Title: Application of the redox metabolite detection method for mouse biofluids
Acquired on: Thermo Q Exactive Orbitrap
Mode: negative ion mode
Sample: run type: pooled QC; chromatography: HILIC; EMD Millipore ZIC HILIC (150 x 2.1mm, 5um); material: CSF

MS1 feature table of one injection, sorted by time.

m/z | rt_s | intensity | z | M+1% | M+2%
257.984 | 980 | 5.6e4 | - | - | -
364.994 | 980 | 4.9e4 | - | - | -
416.951 | 980 | 4.9e4 | - | - | -
134.974 | 980 | 2.5e4 | - | - | -
286.924 | 980 | 2.5e4 | - | - | -
156.944 | 982 | 1.9e5 | - | - | -
100.986 | 982 | 1.8e5 | - | - | -
94.994 | 983 | 2.3e5 | - | - | -
162.961 | 983 | 1.2e5 | - | - | -
110.025 | 983 | 1.0e5 | - | - | -
101.025 | 983 | 8.7e4 | - | - | -
157.088 | 985 | 8.1e4 | - | - | -
220.148 | 985 | 3.8e4 | - | - | -
93.019 | 985 | 3.0e4 | - | - | -
154.088 | 985 | 2.7e4 | - | - | -
93.035 | 986 | 9.7e4 | - | - | -
275.014 | 986 | 3.5e4 | - | - | -
112.041 | 986 | 2.4e4 | - | - | -
124.041 | 988 | 2.9e4 | - | - | -
138.020 | 989 | 9.7e4 | - | - | -
165.020 | 991 | 2.0e5 | - | - | -
140.979 | 991 | 1.0e5 | - | - | -
115.077 | 992 | 3.1e5 | - | - | -
121.030 | 992 | 2.8e5 | - | - | -
129.093 | 992 | 1.3e5 | - | - | -
169.088 | 992 | 3.7e4 | - | - | -
298.049 | 992 | 3.0e4 | - | - | -
89.025 | 994 | 2.3e5 | - | - | -
93.019 | 994 | 2.5e4 | - | - | -
135.031 | 995 | 2.7e5 | - | - | -
336.870 | 995 | 3.9e4 | - | - | -
257.983 | 995 | 2.8e4 | - | - | -
426.940 | 995 | 2.5e4 | - | - | -
90.972 | 997 | 2.1e5 | - | - | -
168.083 | 997 | 9.9e4 | - | - | -
154.961 | 997 | 7.2e4 | - | - | -
74.994 | 997 | 5.6e4 | - | - | -
158.977 | 997 | 2.9e4 | - | - | -
194.941 | 997 | 2.4e4 | - | - | -
134.974 | 997 | 2.4e4 | - | - | -
